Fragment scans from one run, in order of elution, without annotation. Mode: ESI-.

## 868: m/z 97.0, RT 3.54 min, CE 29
top [>70%]:
96.7
low [<10%]:
52.7

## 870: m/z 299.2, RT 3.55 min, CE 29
top [>70%]:
201.0
high [30-70%]:
183.0, 263.0, 281.1, 219.0, 180.9
mid [10-30%]:
142.9, 148.8, 165.1, 193.0, 211.1, 155.0, 202.1, 282.0
low [<10%]:
96.6, 182.3, 139.1, 264.0

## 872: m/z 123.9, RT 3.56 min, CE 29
top [>70%]:
61.7, 79.7
high [30-70%]:
123.9
mid [10-30%]:
104.9
low [<10%]:
78.5, 59.9, 90.8, 91.9, 103.9, 105.7, 94.9, 81.0, 96.9

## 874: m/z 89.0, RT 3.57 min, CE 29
top [>70%]:
88.8
mid [10-30%]:
87.9

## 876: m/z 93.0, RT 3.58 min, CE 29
top [>70%]:
92.7
low [<10%]:
60.9

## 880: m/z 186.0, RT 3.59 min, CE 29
top [>70%]:
166.9
high [30-70%]:
167.8, 165.9, 146.9, 123.9, 147.8
mid [10-30%]:
124.9, 91.8, 140.9, 122.8, 92.8, 121.7, 115.9, 155.0, 90.8
low [<10%]:
135.0, 153.9, 135.9

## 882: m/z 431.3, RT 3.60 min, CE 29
top [>70%]:
261.0, 186.9
mid [10-30%]:
262.2
low [<10%]:
188.0, 124.9, 168.8, 412.4, 243.1, 413.4

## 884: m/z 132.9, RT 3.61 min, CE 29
top [>70%]:
132.9
low [<10%]:
114.8, 88.7, 100.8, 113.7

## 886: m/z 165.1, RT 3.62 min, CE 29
top [>70%]:
136.9
high [30-70%]:
148.8, 133.0, 120.9, 147.0, 165.0, 135.9
mid [10-30%]:
101.8, 100.8, 74.9, 92.9, 86.7, 133.9, 131.9, 73.8, 102.9, 60.8, 148.1

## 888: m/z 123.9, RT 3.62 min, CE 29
top [>70%]:
61.7, 79.7
high [30-70%]:
123.7
mid [10-30%]:
104.9
low [<10%]:
59.8, 78.8, 103.7, 91.8, 90.9, 94.6, 60.7, 105.9, 108.8, 77.9, 93.1

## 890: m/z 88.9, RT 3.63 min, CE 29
top [>70%]:
88.8
mid [10-30%]:
87.8

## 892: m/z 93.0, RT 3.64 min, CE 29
top [>70%]:
92.9
mid [10-30%]:
92.2

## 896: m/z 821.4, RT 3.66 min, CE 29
top [>70%]:
698.3
mid [10-30%]:
789.4
low [<10%]:
803.3, 666.4, 517.3, 790.5

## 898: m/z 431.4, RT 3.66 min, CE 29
top [>70%]:
261.2, 187.1
mid [10-30%]:
262.1
low [<10%]:
188.1, 124.8, 243.1, 169.0

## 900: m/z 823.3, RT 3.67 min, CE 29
top [>70%]:
698.3
high [30-70%]:
699.3
low [<10%]:
803.4, 700.3, 789.4, 804.4, 790.4, 666.5, 667.5

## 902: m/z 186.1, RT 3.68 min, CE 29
top [>70%]:
167.0
high [30-70%]:
124.9, 123.9, 146.9
mid [10-30%]:
148.0, 168.0, 166.0, 141.0, 91.8, 92.8, 123.1, 122.0, 149.0, 90.8
low [<10%]:
116.0, 146.0, 134.8, 186.1

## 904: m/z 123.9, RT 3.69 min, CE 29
top [>70%]:
61.7, 124.0
high [30-70%]:
79.7
mid [10-30%]:
104.8, 79.1
low [<10%]:
90.7, 107.8, 59.7, 106.0, 103.7, 59.0, 60.7, 91.9

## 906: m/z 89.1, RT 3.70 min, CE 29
top [>70%]:
88.7
low [<10%]:
59.0

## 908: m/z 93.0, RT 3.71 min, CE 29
top [>70%]:
92.8
low [<10%]:
74.9

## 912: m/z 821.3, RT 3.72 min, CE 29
top [>70%]:
698.3
high [30-70%]:
803.3
low [<10%]:
656.2, 699.4, 771.3, 666.4, 804.4, 789.6, 657.3, 788.9, 624.4, 787.6

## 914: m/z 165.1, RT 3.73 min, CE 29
top [>70%]:
148.9, 137.0, 146.9
high [30-70%]:
164.9, 133.0, 120.7, 92.7, 100.8
mid [10-30%]:
74.7, 136.0, 73.8, 134.0, 101.8, 102.9, 60.9, 132.1, 86.8, 150.0

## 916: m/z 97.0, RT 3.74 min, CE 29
top [>70%]:
96.7
low [<10%]:
52.7, 68.9

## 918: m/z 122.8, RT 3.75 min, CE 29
top [>70%]:
122.9
low [<10%]:
77.8, 59.8, 58.8, 104.0, 90.7, 104.9, 93.7

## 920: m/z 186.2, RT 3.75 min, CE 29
top [>70%]:
167.0
high [30-70%]:
167.9, 124.9, 147.1, 140.8, 165.9
mid [10-30%]:
123.9, 147.9, 115.9, 92.8, 155.0, 91.8, 122.9, 90.7
low [<10%]:
141.9, 145.9, 149.1, 116.8

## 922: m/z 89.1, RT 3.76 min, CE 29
top [>70%]:
88.8
mid [10-30%]:
87.9

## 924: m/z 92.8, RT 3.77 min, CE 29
top [>70%]:
92.7
low [<10%]:
71.9

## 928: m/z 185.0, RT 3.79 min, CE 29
top [>70%]:
166.8, 165.8
high [30-70%]:
185.1, 139.8, 140.9, 146.9, 145.8
mid [10-30%]:
91.7, 123.9, 164.9, 115.8, 148.0, 122.7, 88.9, 90.8, 121.9, 92.8, 125.0

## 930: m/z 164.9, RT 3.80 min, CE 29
top [>70%]:
148.7, 136.8
high [30-70%]:
146.9, 132.9, 120.9, 165.0, 92.7
mid [10-30%]:
136.1, 100.9, 73.8, 74.9, 86.9, 101.9, 99.9, 117.9, 146.0, 83.7, 131.7

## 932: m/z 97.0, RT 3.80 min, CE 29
top [>70%]:
96.7
low [<10%]:
52.6

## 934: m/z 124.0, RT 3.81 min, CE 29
top [>70%]:
61.8, 123.8, 79.5
mid [10-30%]:
104.8
low [<10%]:
59.8, 97.0, 91.8, 90.8, 120.9, 105.8, 94.9

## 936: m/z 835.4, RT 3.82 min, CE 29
top [>70%]:
803.4
mid [10-30%]:
771.4, 804.4
low [<10%]:
772.5, 712.5, 727.4

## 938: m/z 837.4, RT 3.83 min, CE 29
top [>70%]:
803.4
high [30-70%]:
804.4
mid [10-30%]:
771.5
low [<10%]:
805.4, 772.5, 773.5, 712.6

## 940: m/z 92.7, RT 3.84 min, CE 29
top [>70%]:
92.7
low [<10%]:
91.7

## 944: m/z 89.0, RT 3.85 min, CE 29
top [>70%]:
88.8
low [<10%]:
87.7

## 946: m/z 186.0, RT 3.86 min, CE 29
top [>70%]:
166.9
high [30-70%]:
147.9, 146.8, 124.9, 165.9, 123.8
mid [10-30%]:
168.0, 92.9, 141.0, 91.7, 90.9, 148.9, 115.9, 146.2, 122.8, 89.8, 121.9, 116.9

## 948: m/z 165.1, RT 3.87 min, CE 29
top [>70%]:
136.9, 146.9, 149.0
high [30-70%]:
132.8, 164.9, 92.7, 120.9, 101.8, 100.9
mid [10-30%]:
74.8, 73.8, 135.9, 134.0, 86.7, 102.9, 120.3, 83.8, 150.0

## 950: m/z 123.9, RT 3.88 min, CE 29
top [>70%]:
61.7
high [30-70%]:
79.8, 123.9
mid [10-30%]:
79.1
low [<10%]:
104.8, 59.9, 104.0, 91.8, 90.8, 77.8, 58.5

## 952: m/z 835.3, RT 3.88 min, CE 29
top [>70%]:
803.4
high [30-70%]:
771.5
mid [10-30%]:
804.4, 772.6
low [<10%]:
712.4, 727.4, 728.5, 759.2, 713.3

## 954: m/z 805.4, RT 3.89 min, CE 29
top [>70%]:
773.4
high [30-70%]:
774.4
mid [10-30%]:
729.4
low [<10%]:
730.5, 682.3, 650.3, 606.4, 683.4, 593.4, 651.3, 687.4, 777.5, 669.3, 637.5, 638.5

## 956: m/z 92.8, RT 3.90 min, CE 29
top [>70%]:
92.8
low [<10%]:
89.9

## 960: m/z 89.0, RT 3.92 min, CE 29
top [>70%]:
88.7

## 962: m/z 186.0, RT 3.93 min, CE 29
top [>70%]:
166.9
high [30-70%]:
166.0, 148.0, 167.9, 123.8, 146.8, 124.9
mid [10-30%]:
140.9, 91.8, 92.8, 148.8, 122.9, 121.8, 90.9, 145.8, 186.1, 115.8, 155.0

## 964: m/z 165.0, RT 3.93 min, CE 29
top [>70%]:
148.9, 136.9
high [30-70%]:
147.0, 133.0, 164.9, 92.9, 73.7, 120.9, 100.8
mid [10-30%]:
136.1, 74.8, 86.9, 101.8, 150.0, 147.9, 60.8, 102.8, 75.8

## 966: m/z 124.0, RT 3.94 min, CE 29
top [>70%]:
61.8
high [30-70%]:
79.6, 123.8
mid [10-30%]:
104.9
low [<10%]:
90.8, 91.8, 93.0, 59.6, 103.9

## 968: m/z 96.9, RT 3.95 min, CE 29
top [>70%]:
96.8
low [<10%]:
52.7

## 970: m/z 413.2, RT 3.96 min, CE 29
top [>70%]:
240.8
low [<10%]:
241.9, 368.4, 258.9, 387.0, 395.1, 413.1

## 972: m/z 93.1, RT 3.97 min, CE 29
top [>70%]:
92.8
low [<10%]:
92.0

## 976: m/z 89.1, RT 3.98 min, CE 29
top [>70%]:
88.8
low [<10%]:
74.9

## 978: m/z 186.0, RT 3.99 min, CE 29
top [>70%]:
166.9
high [30-70%]:
168.1, 146.9, 166.1, 148.0, 123.9, 125.0, 141.1
mid [10-30%]:
90.9, 91.8, 123.0, 92.8, 115.6, 121.9, 149.0, 145.9, 154.9, 135.9

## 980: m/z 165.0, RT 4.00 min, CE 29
top [>70%]:
148.9, 136.7
high [30-70%]:
132.9, 147.0, 120.9, 165.0
mid [10-30%]:
92.8, 100.9, 135.9, 74.9, 86.7, 73.8, 101.9, 131.7, 60.8, 114.9
low [<10%]:
102.9, 83.8

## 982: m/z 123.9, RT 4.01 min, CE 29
top [>70%]:
61.7, 123.8, 79.6
mid [10-30%]:
105.0
low [<10%]:
90.7, 59.8, 91.8, 93.8, 107.9, 104.0, 92.9

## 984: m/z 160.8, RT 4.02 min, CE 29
top [>70%]:
116.8
high [30-70%]:
132.7, 130.9
mid [10-30%]:
160.9, 96.8, 100.8, 112.8, 88.8, 142.9, 72.9, 84.8
low [<10%]:
82.8, 130.1, 58.7, 114.8, 98.8, 128.8, 115.7

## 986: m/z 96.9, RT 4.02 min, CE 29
top [>70%]:
96.7
low [<10%]:
52.6

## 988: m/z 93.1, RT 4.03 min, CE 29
top [>70%]:
92.7
low [<10%]:
73.9, 61.9

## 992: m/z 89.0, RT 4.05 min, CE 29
top [>70%]:
88.7
mid [10-30%]:
87.8

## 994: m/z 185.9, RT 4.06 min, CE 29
top [>70%]:
166.9
high [30-70%]:
166.0, 168.0, 147.0, 148.1
mid [10-30%]:
123.9, 140.9, 91.8, 115.8, 146.1, 92.9, 124.9, 90.8, 123.1, 121.6, 116.9, 149.1, 135.0

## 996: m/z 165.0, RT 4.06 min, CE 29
top [>70%]:
148.9, 137.0
high [30-70%]:
146.8, 133.0, 164.8, 120.9, 74.7
mid [10-30%]:
136.1, 100.9, 73.8, 93.0, 101.9, 102.8, 134.0, 75.9, 135.1, 132.1
low [<10%]:
60.9

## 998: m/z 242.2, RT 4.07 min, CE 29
top [>70%]:
225.1
high [30-70%]:
181.1
mid [10-30%]:
226.1
low [<10%]:
182.2, 224.1

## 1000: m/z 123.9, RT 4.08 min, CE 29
top [>70%]:
61.6, 123.8
high [30-70%]:
79.8
mid [10-30%]:
79.1, 104.9
low [<10%]:
91.8, 90.8, 104.0, 59.9, 105.9, 92.6, 80.9, 96.8, 108.9

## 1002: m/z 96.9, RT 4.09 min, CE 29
top [>70%]:
96.7
low [<10%]:
52.7, 69.0

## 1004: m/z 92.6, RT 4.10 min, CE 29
top [>70%]:
92.9
mid [10-30%]:
91.9

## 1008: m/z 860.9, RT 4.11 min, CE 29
top [>70%]:
841.7, 843.7
high [30-70%]:
491.3, 797.7, 844.6, 715.6, 722.2, 775.6, 809.7, 568.6, 736.8, 468.1, 698.7
mid [10-30%]:
831.8, 692.7, 682.1, 559.6, 676.5

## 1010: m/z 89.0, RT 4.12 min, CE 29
top [>70%]:
88.7
mid [10-30%]:
87.7

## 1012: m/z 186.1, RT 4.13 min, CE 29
top [>70%]:
166.9
high [30-70%]:
167.8, 124.0, 125.0, 146.9, 141.0
mid [10-30%]:
147.9, 165.8, 115.9, 92.9, 91.8, 122.8, 121.8, 90.8
low [<10%]:
141.9, 148.9, 186.0, 116.8

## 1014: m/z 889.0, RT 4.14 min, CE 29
top [>70%]:
862.7
high [30-70%]:
855.5, 826.5, 871.4, 856.6, 738.7, 836.8
mid [10-30%]:
825.5, 649.5, 852.4, 857.3, 865.6, 340.5, 696.0, 753.3, 786.5, 696.7, 470.3

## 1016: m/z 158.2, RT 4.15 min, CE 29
top [>70%]:
158.1
low [<10%]:
157.0

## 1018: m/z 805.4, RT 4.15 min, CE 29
top [>70%]:
773.5
mid [10-30%]:
774.5
low [<10%]:
682.3

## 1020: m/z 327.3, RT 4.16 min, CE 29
top [>70%]:
229.1
high [30-70%]:
291.1, 211.1
mid [10-30%]:
171.0, 309.2, 209.0, 221.1, 239.0
low [<10%]:
292.3, 230.2, 247.3, 273.2, 210.4, 193.2, 310.2, 212.2, 185.1, 155.1

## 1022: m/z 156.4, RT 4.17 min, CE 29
top [>70%]:
156.1
mid [10-30%]:
155.2

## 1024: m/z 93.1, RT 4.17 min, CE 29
top [>70%]:
92.8
low [<10%]:
72.9

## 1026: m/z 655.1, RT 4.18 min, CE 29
top [>70%]:
327.3

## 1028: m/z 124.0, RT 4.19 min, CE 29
top [>70%]:
123.8, 61.8
high [30-70%]:
79.8
mid [10-30%]:
78.9, 104.9, 59.9, 90.6
low [<10%]:
95.3, 96.8, 103.9, 109.0

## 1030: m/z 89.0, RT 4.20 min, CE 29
top [>70%]:
88.8
low [<10%]:
70.9

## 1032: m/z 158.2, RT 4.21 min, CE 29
top [>70%]:
158.1
mid [10-30%]:
157.1

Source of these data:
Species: Nicotiana tabacum
Sample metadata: method: LC-MS negative ion mode, Thermo LTQ; strain: White Burley; material: leaf
Title: M-CMV infected Nicotiana tabacum
